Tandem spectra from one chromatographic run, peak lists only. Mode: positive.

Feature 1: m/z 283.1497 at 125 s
283.151:999 265.140:144 260.099:140 128.016:133 251.073:109 265.078:109 196.020:102 241.037:95 167.144:91 209.041:91 222.136:88 139.039:84 227.880:81 110.977:77

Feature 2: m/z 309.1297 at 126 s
309.132:999 231.057:307 287.987:307 298.903:298 289.096:280 101.071:272 175.160:254 307.125:245 279.077:237 151.045:219 181.052:219 213.033:219 213.129:210 221.158:210

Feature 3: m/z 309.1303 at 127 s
286.108:999 165.075:845 168.100:743 307.234:743 293.096:641 101.061:563 207.105:512 307.153:512 175.118:487 237.096:487 209.159:461 289.019:461 256.122:436 271.094:384

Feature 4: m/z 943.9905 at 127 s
943.984:999 438.002:354 425.079:274 421.776:258 169.044:226 741.807:218 756.201:218 703.147:210 734.179:210 507.997:185 617.086:185 629.655:177 392.089:169 561.002:169

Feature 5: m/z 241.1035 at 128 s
239.124:999 149.091:925 189.035:833 223.062:833 183.050:795 138.062:777 181.038:777 197.056:703 140.025:666 196.039:666 196.104:666 160.075:647 218.931:647 119.084:629

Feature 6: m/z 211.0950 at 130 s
211.094:999 93.068:232 160.133:219 105.034:213 129.986:206 109.103:200 169.073:193 185.088:193 97.990:187 151.104:174 177.028:161 151.038:155 158.926:155 193.015:148

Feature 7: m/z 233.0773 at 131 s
233.074:999 211.059:722 157.094:303 113.060:268 194.148:259 217.037:250 218.056:232 191.110:205 179.992:196 217.125:196 125.026:187 216.943:187 213.918:178 118.047:116

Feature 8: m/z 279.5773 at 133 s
268.071:999 277.073:420 110.977:380 259.061:373 196.031:293 153.050:260 170.053:260 161.015:253 237.024:240 243.057:240 110.035:233 169.052:233 203.052:220 98.986:206

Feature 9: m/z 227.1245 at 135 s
227.124:999 107.087:197 169.054:192 199.093:192 95.090:180 211.095:180 209.081:168 137.094:157 181.084:151 149.063:145 123.078:134 181.049:134 121.067:128 168.072:110

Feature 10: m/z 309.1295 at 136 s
309.131:999 289.120:264 179.085:215 219.051:208 153.054:190 252.138:190 171.012:178 222.148:159 184.033:153 223.034:147 255.116:135 261.006:135 267.044:129 163.971:123

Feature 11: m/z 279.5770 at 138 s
185.082:999 268.069:724 277.076:502 170.057:333 201.013:292 219.016:286 269.074:275 211.051:269 179.037:222 193.053:222 251.075:222 180.024:216 115.037:205 174.959:205

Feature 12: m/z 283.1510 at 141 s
283.148:999 267.117:284 131.974:276 209.121:267 265.140:258 117.071:224 213.129:224 127.078:207 189.114:207 125.059:190 141.085:190 181.084:190 191.069:190 99.046:181

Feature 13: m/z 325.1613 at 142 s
325.160:999 323.142:752 309.090:321 131.087:312 158.995:312 181.078:302 199.093:302 309.132:293 151.111:284 154.063:266 237.071:266 307.146:257 184.017:247 241.077:247

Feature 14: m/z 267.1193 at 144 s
267.122:999 217.022:193 107.099:162 249.146:157 231.130:147 237.087:142 249.076:142 227.190:137 249.115:137 130.864:132 207.142:127 223.048:122 238.118:117 251.179:117

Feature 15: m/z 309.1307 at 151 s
309.129:999 307.116:270 307.152:243 307.187:216 279.101:211 222.101:194 101.059:173 93.070:162 274.971:162 300.096:162 107.068:157 202.057:157 250.055:157 298.088:157

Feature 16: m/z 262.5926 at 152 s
251.085:999 217.122:303 247.133:285 229.085:263 192.072:240 227.073:234 135.080:228 195.019:228 229.130:228 134.992:211 151.074:211 189.088:211 158.995:205 199.110:200

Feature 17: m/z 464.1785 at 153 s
464.183:999 265.142:754 175.073:297 283.153:263 247.132:245 219.051:240 222.092:234 462.186:234 149.020:223 187.109:223 263.095:223 281.139:223 85.026:217 169.119:194

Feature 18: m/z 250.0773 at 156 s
193.065:999 250.080:745 184.053:650 105.068:603 206.068:539 149.100:507 189.086:507 193.083:507 97.026:491 107.049:491 191.069:476 219.033:476 115.037:460 137.001:444

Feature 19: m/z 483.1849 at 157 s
483.183:999 267.151:389 155.108:357 137.059:266 463.159:260 138.057:246 282.096:240 386.070:234 315.125:227 265.107:221 295.141:214 307.052:201 337.122:201 107.049:195

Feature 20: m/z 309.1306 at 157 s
309.131:999 252.046:220 117.090:188 293.129:177 119.073:166 98.968:156 237.077:156 153.088:150 209.118:150 254.051:150 307.107:145 233.071:140 189.089:134 199.093:134

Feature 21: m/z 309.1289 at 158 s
309.130:999 180.995:160 251.092:152 125.023:144 292.090:140 207.007:136 140.034:132 215.064:123 146.047:119 167.035:119 290.143:115 241.080:111 289.082:111 298.089:107

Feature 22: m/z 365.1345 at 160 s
234.122:999 365.139:522 153.093:258 150.072:225 272.101:212 157.043:205 179.069:205 229.121:205 309.100:205 189.037:199 177.012:192 236.085:192 271.110:192 347.201:185

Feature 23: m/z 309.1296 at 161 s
309.130:999 223.102:98 252.100:93 243.099:89 307.150:86 307.188:79 307.247:79 199.023:77 222.106:77 169.090:70 218.124:70 235.076:70 181.044:68 208.132:68

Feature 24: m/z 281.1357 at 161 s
281.135:999 243.110:246 230.074:234 181.092:227 223.103:221 265.143:221 264.123:208 170.055:201 160.963:195 262.065:195 113.062:188 219.025:188 177.126:182 196.173:182

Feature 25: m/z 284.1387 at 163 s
225.108:999 193.103:659 231.060:659 265.091:639 112.083:619 216.055:619 266.075:619 221.110:599 265.144:599 157.093:580 209.067:540 275.076:520 235.085:479 113.064:460

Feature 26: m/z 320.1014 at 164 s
101.061:999 187.076:859 320.100:859 269.011:718 181.076:703 231.105:647 249.111:633 167.067:591 204.082:563 255.122:535 192.069:520 209.055:506 248.080:506 306.829:506

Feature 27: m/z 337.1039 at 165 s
337.107:999 305.097:404 325.092:258 249.080:251 301.128:245 219.022:225 267.083:218 281.150:205 335.155:205 162.993:199 295.158:199 319.117:199 329.129:199 209.075:192

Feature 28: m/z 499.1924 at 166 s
499.194:999 185.081:206 297.056:192 313.095:185 255.059:141 153.020:137 293.093:120 479.018:117 298.061:113 271.163:110 232.030:106 453.957:106 125.066:103 297.139:103

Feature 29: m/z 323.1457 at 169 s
323.148:999 297.174:124 265.013:114 188.017:110 291.047:110 304.124:110 116.987:107 115.074:103 307.131:103 195.070:100 199.057:100 261.163:100 181.053:96 260.176:96

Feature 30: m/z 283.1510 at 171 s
283.150:999 123.040:418 183.098:393 265.109:279 259.037:270 135.117:254 183.005:246 237.065:246 267.166:246 206.117:237 166.064:229 83.104:221 145.053:221 195.095:221

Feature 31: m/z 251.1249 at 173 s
251.124:999 99.044:242 235.131:205 151.101:199 234.945:199 171.067:192 191.107:180 229.075:180 230.092:174 241.111:174 165.049:149 170.089:143 212.087:143 119.084:124

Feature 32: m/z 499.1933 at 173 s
181.049:999 343.103:200 182.053:168 199.057:149 291.043:115 499.187:113 123.041:104 209.148:102 225.111:94 167.071:87 344.113:85 497.186:85 497.284:85 110.073:77

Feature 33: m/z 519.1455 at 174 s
519.151:999 181.048:339 287.112:339 307.139:339 148.033:297 233.014:281 498.135:281 499.011:281 195.012:272 516.651:272 204.067:264 279.017:264 365.099:264 181.019:256

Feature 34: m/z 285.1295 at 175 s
285.132:999 267.169:289 128.960:266 172.084:231 85.063:214 213.120:214 247.033:196 270.141:196 113.059:185 249.100:179 209.150:167 250.080:167 251.058:167 181.116:156

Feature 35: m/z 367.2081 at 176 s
367.210:999 365.196:309 246.137:260 333.200:243 365.141:232 324.153:215 211.094:210 180.112:199 189.087:199 211.012:188 93.068:182 265.130:182 145.099:171 365.276:171

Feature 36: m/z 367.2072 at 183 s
367.209:999 236.139:945 284.130:263 167.069:233 214.133:221 359.159:215 192.144:209 218.065:209 303.049:209 223.046:203 335.294:197 143.050:191 205.121:191 321.027:191

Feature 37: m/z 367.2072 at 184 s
367.210:999 236.141:699 218.128:247 237.143:201 333.182:171 209.113:152 251.042:133 123.081:129 251.124:129 321.159:129 123.041:118 161.090:118 231.136:118 249.143:118

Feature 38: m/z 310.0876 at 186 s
291.104:999 263.107:569 219.016:500 125.099:390 133.065:350 256.180:350 293.130:340 155.071:330 308.162:330 173.063:320 168.069:300 195.101:300 295.076:300 238.915:290

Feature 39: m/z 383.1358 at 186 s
250.140:999 249.142:908 381.190:825 248.142:583 310.085:325 203.041:295 237.027:295 267.123:295 235.128:265 374.999:265 253.138:257 268.128:257 193.086:250 317.110:250

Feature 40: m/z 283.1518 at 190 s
283.149:999 109.099:341 99.065:284 207.099:276 281.170:268 139.107:260 243.053:260 263.081:244 236.092:235 273.022:235 237.108:227 99.039:219 109.064:211 147.077:211

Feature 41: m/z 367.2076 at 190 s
367.209:999 365.198:265 365.140:207 175.044:169 275.165:142 247.144:138 251.187:131 307.145:131 252.128:123 276.230:123 129.052:119 349.092:115 195.101:111 274.063:111

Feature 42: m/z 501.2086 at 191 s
501.212:999 227.147:219 217.142:187 371.214:178 450.226:178 301.103:160 137.059:150 359.113:150 237.003:146 269.127:146 291.113:146 311.099:141 423.149:141 267.108:137

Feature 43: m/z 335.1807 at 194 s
335.184:999 231.099:203 251.127:203 253.122:177 323.142:164 333.184:155 194.039:150 107.049:141 297.070:133 298.177:133 271.117:128 237.114:124 123.118:119 149.064:119

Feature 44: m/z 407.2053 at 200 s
407.203:999 405.192:295 387.183:149 388.898:143 233.077:140 397.657:133 169.124:127 249.064:127 149.101:117 152.080:117 210.099:114 252.046:114 125.102:111 253.110:111

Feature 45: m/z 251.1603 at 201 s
251.161:999 235.204:120 209.044:105 171.098:102 215.052:93 234.954:93 249.154:93 235.093:91 232.932:88 249.281:88 233.055:85 85.098:82 121.026:82 163.108:79

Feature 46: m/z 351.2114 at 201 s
351.214:999 293.147:148 333.212:148 297.201:134 107.082:130 235.098:117 163.098:113 293.191:110 341.109:110 157.122:106 169.049:106 295.162:106 217.063:103 202.066:100

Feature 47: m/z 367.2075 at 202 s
367.209:999 251.126:254 365.191:151 309.169:96 349.201:78 291.154:58 252.132:57 195.081:53 203.041:51 293.142:51 181.086:50 202.074:50 183.078:49 222.938:47

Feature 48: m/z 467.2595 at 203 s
467.265:999 465.209:454 465.241:449 450.262:301 465.159:278 404.981:267 209.113:250 253.059:238 388.128:238 263.121:233 265.119:221 292.121:221 221.110:216 465.125:210

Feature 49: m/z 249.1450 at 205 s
249.144:999 232.953:298 125.099:266 95.084:250 237.108:250 148.047:242 123.036:226 169.054:226 170.055:226 115.076:210 205.077:210 139.114:201 175.107:201 139.003:185

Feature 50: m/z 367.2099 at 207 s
367.209:999 365.190:449 365.139:297 349.194:275 249.143:175 196.081:161 291.155:153 365.420:153 295.114:148 222.124:144 237.108:144 298.937:144 150.063:140 193.125:140

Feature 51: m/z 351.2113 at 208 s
351.211:999 349.203:168 295.087:128 299.027:124 93.031:120 180.038:120 321.119:120 349.157:117 349.279:117 267.167:109 161.095:98 196.112:98 333.204:98 334.171:91

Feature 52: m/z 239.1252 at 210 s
239.125:999 207.102:859 168.103:659 176.075:659 209.090:659 109.101:639 163.118:599 200.069:599 213.158:579 101.061:559 150.085:559 221.078:519 216.972:500 137.895:480

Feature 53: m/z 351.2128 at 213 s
351.213:999 349.194:492 349.159:470 335.217:367 135.080:316 171.083:279 293.072:264 327.269:264 239.075:250 181.127:235 195.115:235 264.165:235 263.104:220 304.100:220

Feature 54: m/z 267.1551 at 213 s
267.158:999 248.088:192 158.016:148 161.135:148 249.085:148 135.078:136 265.046:132 127.112:128 235.092:128 249.148:124 165.044:112 160.989:108 197.089:108 254.023:104

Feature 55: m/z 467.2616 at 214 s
467.261:999 465.246:524 449.254:327 383.130:314 331.189:296 294.140:240 311.149:240 270.004:228 372.094:228 241.153:216 109.070:210 181.081:210 182.055:204 225.110:204

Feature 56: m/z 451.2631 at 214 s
451.265:999 449.245:391 433.276:203 449.209:188 336.195:179 431.231:179 267.096:174 291.142:169 248.088:164 433.238:164 245.133:159 280.126:159 201.045:154 135.080:150

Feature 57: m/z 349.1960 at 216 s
349.197:999 333.200:203 347.193:151 239.112:105 138.052:95 207.136:95 292.162:92 153.091:86 155.073:84 330.128:84 173.102:81 148.086:78 226.050:78 234.122:78

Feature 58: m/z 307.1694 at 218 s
109.097:999 294.143:999 173.102:790 198.187:790 279.147:790 288.159:790 95.088:767 247.060:743 284.026:743 133.067:697 211.029:697 197.123:673 153.056:650 137.062:627

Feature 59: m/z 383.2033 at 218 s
383.202:999 381.189:520 151.044:301 225.105:280 127.072:226 264.139:226 323.150:219 167.064:212 330.175:212 367.204:205 123.040:198 101.065:192 189.100:192 245.173:192

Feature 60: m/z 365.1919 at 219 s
365.192:999 249.105:503 363.179:403 99.123:333 250.090:302 167.107:279 183.072:271 218.077:271 287.129:263 147.082:256 167.069:256 329.170:256 249.077:248 165.123:240

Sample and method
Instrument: maXis
Sample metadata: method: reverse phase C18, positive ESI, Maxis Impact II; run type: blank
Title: Lululemon clothes study
Keywords: clothes, beauty
